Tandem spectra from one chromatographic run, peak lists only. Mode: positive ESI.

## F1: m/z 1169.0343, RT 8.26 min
313.2765=0.034, 339.2903=0.287, 341.3066=0.035, 419.3526=0.086, 475.4157=0.242, 531.4817=0.072, 548.5039=0.361, 559.5184=0.083, 560.5135=0.038, 560.5360=0.026, 603.5356=0.431, 621.5483=0.060, 627.5320=0.171, 638.5712=1.000, 1133.7979=0.027, 1151.7903=0.023, 1151.8221=0.028, 1151.8687=0.035, 1169.0314=0.101

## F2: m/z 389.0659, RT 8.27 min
116.9678=0.287, 134.9779=0.046, 152.9883=0.023, 195.0356=1.000, 371.0537=0.200, 389.0631=0.061

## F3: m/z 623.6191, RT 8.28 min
59.0623=0.131, 256.2621=0.006, 257.2659=0.007, 263.2556=0.007, 282.2777=0.010, 299.3049=0.005, 310.3115=0.013, 341.2957=0.006, 565.5638=0.060, 587.5859=0.006, 587.6103=0.006, 605.6027=0.141, 606.5377=0.007, 615.5726=0.044, 623.6177=1.000

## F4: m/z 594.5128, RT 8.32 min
309.3270=0.359, 310.3149=1.000, 311.3147=0.745, 327.3372=0.378, 328.3411=0.397, 338.3464=0.021, 576.5877=0.069, 592.7001=0.039

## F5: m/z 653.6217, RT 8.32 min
327.2889=0.032, 328.2921=0.035, 339.2898=0.317, 340.2936=0.344, 353.3051=0.274, 354.3093=0.339, 366.3093=0.021, 368.3244=0.023, 618.5532=1.000, 636.5648=0.113

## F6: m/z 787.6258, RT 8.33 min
116.9678=0.052, 184.0733=0.196, 185.0748=0.014, 195.0361=0.648, 593.5964=0.069, 787.6204=1.000

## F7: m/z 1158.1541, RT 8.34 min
309.3267=0.046, 310.3103=0.046, 327.3349=0.045, 565.5654=0.948, 593.5967=1.000, 1158.1542=0.863

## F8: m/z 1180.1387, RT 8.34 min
587.5475=0.604, 615.5795=0.699, 1180.1385=1.000

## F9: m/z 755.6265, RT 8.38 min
295.1945=0.033, 323.2260=0.082, 357.2622=0.049, 550.4844=0.028, 572.4741=0.056, 635.4907=0.244, 695.5123=1.000, 696.4537=0.063, 696.4857=0.027, 755.6198=0.171

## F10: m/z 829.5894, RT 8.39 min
116.9673=0.034, 184.0730=1.000, 185.0757=0.073, 186.0812=0.029, 195.0353=0.599, 237.0829=0.387, 688.6259=0.090, 794.6827=0.061, 812.6928=0.052, 829.5826=0.084

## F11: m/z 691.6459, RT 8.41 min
121.1019=0.021, 135.1171=0.023, 265.2522=0.022, 299.2745=0.077, 300.2768=0.073, 313.2745=0.028, 314.2775=0.021, 317.2843=0.122, 318.2878=0.120, 339.2897=0.685, 340.2935=0.645, 391.3210=0.396, 392.3244=0.528, 582.5327=0.023, 655.5602=0.028, 656.5678=1.000, 674.5787=0.603

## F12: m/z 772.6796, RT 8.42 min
55.0586=0.010, 83.0869=0.013, 100.1128=0.207, 184.0734=0.116, 321.2102=0.009, 373.2430=0.033, 374.2431=0.028, 430.2822=0.016, 630.5573=0.009, 631.5607=0.047, 631.5972=0.019, 712.5211=0.060, 712.5804=0.015, 770.1232=0.008, 770.1937=0.007, 772.6791=1.000

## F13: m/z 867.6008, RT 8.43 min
116.9680=0.054, 184.0745=0.072, 195.0361=1.000

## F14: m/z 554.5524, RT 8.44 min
270.2779=0.103, 281.2978=0.008, 282.2785=0.023, 283.2628=0.021, 288.2900=0.007, 298.3113=0.029, 299.3040=0.007, 310.3201=0.006, 311.2940=0.112, 537.5350=0.059, 552.7845=0.011, 554.5490=1.000

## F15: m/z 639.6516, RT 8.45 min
309.3253=0.025, 310.3101=0.063, 310.3268=0.041, 311.3134=0.071, 327.3395=0.038, 328.3412=0.038, 339.2888=0.534, 340.2927=0.626, 341.3054=0.043, 594.5995=0.389, 604.5366=1.000, 605.5526=0.062, 621.6290=0.022, 622.5440=0.062, 639.6459=0.086

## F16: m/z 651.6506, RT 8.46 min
59.0629=0.151, 252.2707=0.005, 264.2686=0.015, 265.2705=0.036, 266.2754=0.016, 309.3250=0.010, 310.3120=0.013, 313.2748=0.014, 327.3349=0.012, 339.2873=0.023, 341.3054=0.021, 367.3226=0.011, 593.5961=0.063, 603.6245=0.005, 605.5447=0.029, 615.6168=0.018, 631.6119=0.007, 632.6339=0.009, 633.6238=0.179, 649.5459=0.007, 651.6486=1.000

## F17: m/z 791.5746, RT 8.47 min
116.9681=0.055, 184.0725=0.284, 185.0762=0.078, 186.0789=0.022, 195.0362=1.000, 491.3760=0.027, 492.3688=0.024, 518.3823=0.030, 578.5156=0.041, 606.5477=0.075, 606.5864=0.024, 650.5228=0.032, 650.6178=0.039, 733.5335=0.023, 733.5679=0.072, 774.6303=0.030, 789.1174=0.028, 791.5670=0.319

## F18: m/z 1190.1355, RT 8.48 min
278.2878=0.021, 299.3118=0.029, 309.3277=0.045, 310.3134=0.041, 327.3310=0.027, 565.5675=0.391, 566.5704=0.650, 567.5727=0.389, 593.5935=1.000, 1190.1517=0.055

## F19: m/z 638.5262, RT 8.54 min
265.2516=0.026, 309.3268=0.050, 310.3098=0.111, 313.2738=0.026, 327.3378=0.054, 339.2898=1.000, 593.5974=0.405, 603.5334=0.936, 621.5449=0.092

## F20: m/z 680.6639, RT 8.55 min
59.0630=0.144, 265.2527=0.028, 309.3271=0.058, 310.3102=0.083, 327.3346=0.066, 328.2921=0.024, 339.2883=0.087, 341.3061=0.027, 342.3070=0.045, 367.3238=0.062, 379.3116=0.025, 381.3002=0.545, 392.3274=0.024, 409.3307=0.238, 495.2634=0.035, 547.4704=0.032, 551.3243=0.042, 575.5039=0.160, 593.5955=0.443, 603.5323=0.105, 604.5967=0.047, 607.3887=0.071, 631.5681=0.099, 645.5711=0.148, 663.4509=0.191, 663.5492=0.030, 663.5775=0.057, 680.6627=1.000

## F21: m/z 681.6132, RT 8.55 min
59.0629=1.000, 265.2495=0.028, 309.3292=0.037, 310.3095=0.108, 311.3149=0.059, 327.3418=0.032, 328.3421=0.058, 339.2887=0.050, 342.3098=0.031, 381.2989=0.220, 382.3046=0.289, 383.3082=0.035, 395.3126=0.032, 408.3199=0.023, 409.3362=0.113, 410.3342=0.185, 440.2103=0.027, 552.3281=0.059, 576.5047=0.104, 593.6072=0.081, 594.6021=0.391, 604.5415=0.094, 605.6045=0.034, 608.3955=0.076, 646.5674=0.053, 664.4549=0.223, 664.5842=0.074, 679.4261=0.056

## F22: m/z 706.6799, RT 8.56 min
59.0626=0.173, 184.0736=0.105, 264.2675=0.018, 310.3130=0.006, 328.2938=0.006, 339.2840=0.009, 340.2906=0.014, 341.2977=0.011, 354.3104=0.007, 355.3102=0.009, 368.3259=0.006, 406.3365=0.018, 407.3407=0.007, 565.5112=0.006, 593.5950=0.009, 607.6168=0.032, 629.5272=0.006, 630.6110=0.054, 646.5280=0.011, 648.6228=0.007, 671.5875=0.037, 689.6078=0.022, 706.6805=1.000

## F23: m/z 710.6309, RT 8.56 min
59.0630=0.030, 60.0623=0.008, 62.0612=0.016, 70.0660=0.022, 88.0770=0.284, 100.1133=0.057, 264.2689=0.015, 265.2766=0.013, 293.2819=0.016, 339.2857=0.013, 367.3148=0.007, 383.2980=0.007, 478.3084=0.011, 587.6063=0.012, 604.6050=0.016, 605.6035=0.120, 622.6110=0.019, 623.6140=0.009, 623.6379=0.022, 631.6004=0.006, 631.6252=0.016, 650.5156=0.016, 675.5896=0.026, 675.6288=0.007, 692.6297=0.010, 693.5939=0.013, 693.6422=0.007, 710.6263=1.000

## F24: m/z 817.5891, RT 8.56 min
116.9681=0.049, 124.9989=0.020, 184.0741=1.000, 185.0768=0.211, 186.0774=0.076, 195.0365=0.888, 676.6341=0.027, 799.6998=0.051, 817.5848=0.163

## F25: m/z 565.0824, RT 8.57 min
116.9680=0.032, 195.0363=0.282, 268.9512=0.029, 281.2963=0.045, 282.2784=0.136, 299.3069=0.041, 309.3249=0.046, 310.3098=0.155, 310.9954=0.051, 327.3362=0.048, 329.0078=0.106, 353.0417=0.033, 371.0544=1.000, 565.0793=0.092

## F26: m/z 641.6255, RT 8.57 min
313.2730=0.032, 314.2776=0.028, 339.2895=0.281, 340.2934=0.316, 341.3053=0.299, 342.3087=0.338, 368.3237=0.027, 605.5471=0.028, 606.5504=1.000, 624.5623=0.077

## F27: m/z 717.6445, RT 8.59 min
245.2269=0.031, 246.2274=0.021, 259.2418=0.028, 325.2895=0.055, 326.2930=0.052, 339.2892=0.546, 340.2932=0.474, 341.3047=0.054, 342.3079=0.062, 343.2998=0.093, 344.3037=0.085, 393.3380=0.063, 394.3412=0.069, 396.3585=0.034, 415.3216=0.024, 417.3367=0.141, 418.3374=0.238, 682.5834=0.750, 700.5957=1.000

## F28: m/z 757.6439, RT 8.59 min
59.0625=0.127, 146.9812=0.017, 184.0724=0.083, 185.0776=0.025, 185.0889=0.012, 195.0354=0.014, 281.0529=0.066, 295.1046=0.012, 341.0197=0.062, 415.0391=0.011, 429.0994=0.031, 495.4559=0.012, 496.4453=0.035, 503.0964=0.054, 503.1147=0.029, 524.4739=0.024, 552.4973=0.024, 574.4888=0.086, 615.5823=0.017, 616.5334=0.035, 616.6117=0.039, 672.5603=0.221, 695.5447=0.014, 698.4792=0.064, 721.6485=0.019, 722.6137=0.014, 740.5876=0.019, 757.6393=1.000

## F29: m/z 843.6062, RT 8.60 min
116.9686=0.055, 184.0737=0.367, 185.0757=0.030, 195.0366=1.000, 196.0394=0.043, 843.5953=0.100

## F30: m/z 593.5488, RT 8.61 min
309.3268=0.603, 310.3106=1.000, 327.3372=0.575, 575.5865=0.045, 591.6937=0.027

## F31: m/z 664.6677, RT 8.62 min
59.0627=0.039, 278.2831=0.070, 279.2871=0.089, 280.2892=0.036, 281.2962=0.054, 282.2788=0.089, 299.3063=0.059, 309.3264=0.060, 310.3093=0.102, 327.3379=0.078, 339.2896=0.080, 341.3037=0.099, 365.3046=0.039, 565.5669=1.000, 628.6277=0.045, 629.5463=0.162, 646.6380=0.452, 647.5536=0.072, 664.6684=0.690

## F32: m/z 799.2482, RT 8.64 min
184.0719=0.023, 217.0174=0.600, 393.0370=0.032, 411.0467=1.000, 587.0617=0.054, 605.0732=0.312, 799.2455=0.205

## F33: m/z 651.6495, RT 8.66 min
59.0629=0.131, 263.2577=0.011, 266.2847=0.013, 267.2888=0.011, 284.2954=0.032, 285.2990=0.022, 310.3088=0.015, 593.5983=0.061, 615.6235=0.028, 633.6367=0.509, 649.5609=0.016, 651.6484=1.000

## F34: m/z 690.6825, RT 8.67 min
59.0626=0.156, 184.0675=0.022, 269.2234=0.034, 285.2767=0.024, 287.2395=0.026, 297.2570=0.066, 299.2741=0.050, 313.2732=0.039, 315.2690=0.121, 317.2828=0.037, 339.2910=0.277, 341.3055=0.736, 361.2703=0.026, 363.2931=0.028, 367.3129=0.033, 367.3275=0.030, 369.3380=0.117, 389.3042=0.105, 391.3173=0.170, 417.3355=0.034, 575.4958=0.125, 593.6019=0.051, 632.6337=0.071, 655.5655=0.746, 673.5732=0.469, 688.4034=0.035, 688.4431=0.024, 690.6848=1.000

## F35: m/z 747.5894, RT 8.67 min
184.0728=0.032, 250.2574=0.008, 262.2518=0.070, 280.2623=0.015, 339.2880=0.016, 349.2431=0.012, 393.3383=0.014, 606.5547=0.038, 606.5879=0.010, 612.6099=0.029, 630.6179=0.340, 648.6284=0.117, 657.5803=0.014, 687.5208=0.017, 687.5466=0.009, 745.1820=0.010, 747.5848=1.000

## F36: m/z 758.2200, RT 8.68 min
86.0994=0.009, 125.0021=0.011, 147.0654=0.018, 184.0738=0.367, 207.0318=0.018, 221.0812=0.046, 281.0494=0.149, 295.1013=0.018, 299.0544=0.026, 326.9686=0.027, 341.0170=0.072, 355.0662=0.073, 415.0308=0.022, 415.0402=0.055, 429.0863=0.134, 503.1136=0.159, 564.5653=0.011, 722.6123=0.017, 747.6064=0.039, 755.8041=0.013, 758.2172=1.000

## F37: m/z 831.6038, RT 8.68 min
116.9675=0.040, 184.0731=0.998, 185.0756=0.210, 186.0785=0.080, 195.0352=1.000, 196.0388=0.035, 237.0805=0.049, 369.3520=0.052, 370.3461=0.031, 637.6324=0.041, 673.5342=0.032, 688.6410=0.052, 690.6411=0.042, 771.5744=0.043, 772.4697=0.028, 773.5908=0.038, 773.6265=0.034, 813.7200=0.077, 814.6580=0.039

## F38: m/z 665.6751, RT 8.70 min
59.0634=0.030, 281.2924=0.051, 282.2804=0.080, 283.2837=0.055, 299.3055=0.041, 300.3070=0.024, 309.3279=0.043, 310.3182=0.098, 311.3134=0.061, 327.3378=0.042, 328.3413=0.043, 339.2894=0.024, 340.2883=0.026, 550.4900=0.030, 565.5639=0.160, 566.5687=1.000, 630.5573=0.089, 647.6451=0.103, 648.5648=0.044, 665.6680=0.723

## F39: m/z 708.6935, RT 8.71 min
59.0616=0.137, 60.0628=0.011, 184.0724=0.016, 185.0810=0.007, 309.3327=0.034, 310.3103=0.035, 327.3306=0.018, 337.3688=0.017, 338.3433=0.028, 355.3640=0.015, 593.5798=0.014, 593.6022=0.026, 608.6172=0.011, 621.6293=0.262, 632.6211=0.010, 632.6690=0.007, 645.6203=0.008, 645.6420=0.024, 648.9700=0.007, 663.4677=0.008, 663.6407=0.008, 663.6613=0.007, 673.5968=0.009, 691.5947=0.017, 697.5654=0.015, 697.5852=0.007, 706.4208=0.017, 708.6923=1.000

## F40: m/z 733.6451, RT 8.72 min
59.0628=0.203, 184.0734=0.617, 185.0760=0.092, 195.0357=0.037, 634.6310=0.018, 634.6557=0.015, 733.6409=1.000

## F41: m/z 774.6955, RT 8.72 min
100.1125=0.286, 124.9996=0.030, 184.0728=0.780, 195.0356=0.074, 374.2557=0.022, 633.5698=0.027, 633.6138=0.075, 657.6378=0.089, 675.6465=0.059, 714.5543=0.038, 772.0897=0.036, 774.6979=1.000

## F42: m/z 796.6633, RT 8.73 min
184.0731=0.087, 495.3724=0.024, 497.3842=0.169, 507.4503=0.014, 509.4496=0.025, 521.4561=0.349, 523.3993=0.136, 525.4123=0.070, 551.4269=0.071, 577.5181=0.093, 579.4586=0.042, 591.5273=0.016, 602.5646=0.062, 613.5010=0.021, 649.6322=0.017, 655.5587=0.131, 676.5093=0.021, 692.5728=0.016, 692.5941=0.019, 736.5472=0.053, 736.6051=0.017, 737.4973=0.021, 737.5372=0.064, 745.5142=0.019, 763.5460=0.020, 779.6102=0.018, 779.6414=0.033, 796.6596=1.000

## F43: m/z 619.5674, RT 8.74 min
135.1212=0.007, 238.2534=0.009, 250.2530=0.138, 251.2564=0.090, 252.2678=0.019, 253.2696=0.015, 264.2687=0.139, 265.2706=0.138, 268.2635=0.027, 269.2670=0.017, 278.2740=0.008, 278.2885=0.009, 279.2796=0.010, 279.2883=0.007, 282.2841=0.029, 283.2834=0.022, 296.2968=0.010, 589.6062=0.042, 601.6115=0.119, 617.5543=0.010, 617.6018=0.007, 617.6426=0.019, 619.5638=1.000

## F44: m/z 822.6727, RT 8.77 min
184.0730=0.101, 292.3012=0.034, 523.3992=0.113, 533.4567=0.006, 547.4714=0.015, 549.4843=0.008, 551.4332=0.007, 603.5319=0.043, 642.6540=0.017, 644.6620=0.006, 660.6628=0.006, 681.5778=0.007, 773.6262=0.014, 787.6710=0.006, 822.6824=1.000

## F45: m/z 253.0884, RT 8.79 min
59.0629=0.440, 88.9374=0.032, 114.9525=0.034, 116.9683=0.743, 134.9786=0.066, 152.9889=0.027, 195.0361=1.000, 253.0886=0.107

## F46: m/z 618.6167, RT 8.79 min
195.0389=0.006, 238.2547=0.018, 250.2524=0.195, 252.2698=0.023, 264.2679=0.150, 268.2644=0.032, 278.2864=0.010, 282.2773=0.010, 354.3627=0.006, 368.3934=0.007, 588.6125=0.034, 600.6041=0.123, 601.5031=0.006, 616.6229=0.005, 616.6544=0.006, 618.6139=1.000

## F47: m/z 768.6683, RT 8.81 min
339.2892=0.035, 341.3052=0.073, 391.3191=0.047, 417.3402=0.023, 445.3732=0.033, 467.3747=0.073, 495.4025=0.087, 579.5342=0.059, 627.5317=1.000, 733.6179=0.066, 751.6187=0.136

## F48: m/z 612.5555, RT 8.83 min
309.3225=0.021, 310.3192=0.067, 311.2533=0.023, 311.3165=0.091, 312.3166=0.039, 313.2740=0.416, 328.3404=0.044, 339.2884=0.347, 341.3044=0.029, 567.5743=0.061, 577.5123=1.000, 594.5995=0.031, 595.5256=0.049, 595.6016=0.515, 612.5530=0.271

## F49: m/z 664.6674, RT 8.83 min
281.2939=0.064, 282.2791=0.108, 299.3056=0.085, 309.3277=0.066, 310.3098=0.120, 327.3362=0.083, 339.2902=0.039, 341.3017=0.021, 365.3048=0.023, 549.4836=0.023, 565.5656=1.000, 629.5488=0.075, 646.6431=0.216, 647.5452=0.020, 647.6472=0.035, 664.6674=0.624

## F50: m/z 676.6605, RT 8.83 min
278.2839=0.029, 292.3010=0.154, 310.3091=0.047, 328.3225=0.023, 640.6318=0.076, 658.6450=1.000, 676.6583=0.787

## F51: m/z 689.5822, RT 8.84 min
59.0621=0.086, 97.0774=0.018, 147.1166=0.020, 184.0737=0.083, 184.0885=0.017, 191.1764=0.011, 217.1866=0.012, 262.2487=0.020, 292.2948=0.021, 316.2683=0.022, 339.2916=0.045, 340.2868=0.023, 365.3330=0.016, 390.3116=0.024, 407.3707=0.083, 453.0940=0.035, 653.6288=0.031, 653.6571=0.042, 671.6512=0.483, 671.7034=0.011, 672.5742=0.011, 689.5746=1.000

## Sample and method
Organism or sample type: Homo sapiens
Run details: strain: Huh-7; method: positive mode QTOF; material: cultured liver cells
Title: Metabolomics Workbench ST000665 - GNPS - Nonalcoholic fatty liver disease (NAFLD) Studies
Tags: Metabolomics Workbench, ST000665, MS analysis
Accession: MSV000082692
